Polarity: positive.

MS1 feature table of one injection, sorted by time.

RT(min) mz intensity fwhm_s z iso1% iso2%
7.26 546.344 2.0e4 4 1 21 -
7.26 733.402 7.6e3 3 1 42 -
7.26 274.673 4.1e4 3 2 26 -
7.26 473.300 1.8e4 3 1 18 -
7.26 532.610 1.2e4 2 - - -
7.26 275.172 1.0e4 3 - - -
7.27 482.419 2.9e4 2 1 25 -
7.27 485.114 1.1e4 3 - - -
7.27 496.341 7.5e3 6 1 20 -
7.28 104.106 3.1e4 7 1 6 -
7.28 341.304 2.4e4 12 1 20 -
7.28 564.263 1.2e4 10 - - -
7.29 548.295 3.2e4 13 1 23 -
7.29 317.177 1.9e4 3 1 17 -
7.29 335.150 1.2e4 3 1 21 35
7.29 538.386 1.1e4 3 1 24 -
7.29 261.219 8.9e3 3 - - -
7.29 537.339 9.8e3 27 - - -
7.29 560.370 7.9e3 3 1 31 -
7.30 599.384 8.2e3 3 - - -
7.30 598.383 2.8e4 3 1 24 -
7.30 125.082 6.8e3 15 - - -
7.31 751.415 2.0e4 3 - - -
7.31 805.556 6.1e3 8 - - -
7.31 265.650 3.0e4 3 2 26 -
7.31 492.748 1.7e4 2 - - -
7.31 516.342 8.3e3 4 1 14 -
7.31 471.282 6.0e3 5 - - -
7.32 487.250 1.7e4 3 - - -
7.32 320.331 1.2e4 3 1 24 -
7.32 263.237 1.0e4 3 - - -
7.33 534.389 3.5e4 3 1 25 -
7.33 337.273 9.8e3 3 - - -
7.33 556.373 8.3e3 3 1 30 -
7.33 287.680 1.0e4 4 2 34 -
7.33 377.264 8.7e3 3 1 23 -
7.33 355.282 6.5e3 4 1 36 -
7.33 439.236 6.2e3 2 1 25 -
7.37 344.262 4.2e4 3 1 18 6
7.37 326.305 2.3e4 3 1 20 -
7.37 225.911 6.4e3 18 - - -
7.38 552.329 1.6e4 9 - - -
7.38 142.978 6.5e3 14 - - -
7.38 603.539 6.2e3 3 - - -
7.39 361.233 1.2e4 17 - - -
7.39 184.984 7.9e3 12 - - -
7.39 305.245 7.2e3 3 1 22 -
7.40 217.101 6.3e3 7 - - -
7.41 735.418 1.6e4 2 1 38 -
7.41 496.339 9.0e3 4 1 21 -
7.41 217.104 6.4e3 11 - - -
7.41 371.266 1.3e4 14 - - -
7.43 493.344 4.7e4 3 - - -
7.43 494.356 1.4e4 3 1 18 -
7.43 308.189 6.1e3 2 - - -
7.43 538.388 2.8e4 3 1 25 -
7.45 560.373 1.6e4 3 - - -
7.46 536.408 4.7e4 3 - - -
7.46 389.176 7.2e3 3 1 24 -
7.46 329.577 4.3e4 2 1 31 -
7.46 351.218 4.1e4 3 1 30 13
7.46 558.390 3.8e4 2 1 31 -
7.46 540.343 3.5e4 3 1 23 -
7.46 293.228 3.2e4 3 1 22 -
7.46 383.166 1.5e4 3 1 24 -
7.46 828.550 1.5e4 3 1 44 -
7.46 717.414 1.0e4 3 1 43 21
7.46 269.227 1.0e4 3 1 23 -
7.46 735.393 9.4e3 3 1 45 49
7.46 700.489 9.2e3 3 1 38 -
7.46 115.053 8.5e3 3 - - -
7.46 245.151 7.9e3 3 - - -
7.46 435.181 7.7e3 4 1 26 -
7.46 273.183 6.6e3 3 - - -
7.46 723.431 6.2e3 2 - - -
7.46 283.203 6.1e3 3 - - -
7.47 293.224 3.1e4 4 1 23 -
7.47 582.383 1.1e4 3 1 25 -
7.47 259.170 1.1e4 3 1 14 -
7.47 128.061 9.5e3 3 - - -
7.47 215.176 9.4e3 2 - - -
7.47 247.167 8.5e3 4 - - -
7.47 301.076 6.0e3 12 - - -
7.47 175.146 6.0e3 3 - - -
7.47 502.326 8.6e3 4 - - -
7.48 480.346 5.0e4 4 1 22 -
7.48 560.404 1.7e4 3 1 30 -
7.48 522.353 1.2e4 3 1 23 -
7.49 493.321 1.9e4 2 - - -
7.49 564.407 1.4e4 3 1 27 -
7.51 279.093 4.2e4 4 1 16 -
7.51 241.883 6.9e3 2 - - -
7.51 214.089 3.8e4 63 1 12 -
7.52 256.263 2.5e4 4 1 15 -
7.52 343.286 1.6e4 16 - - -
7.52 371.270 1.2e4 14 1 28 -
7.54 370.275 3.2e4 8 - - -
7.54 219.210 3.6e4 3 1 17 -
7.54 352.177 2.9e4 3 1 19 34
7.54 311.151 2.7e4 3 1 21 37
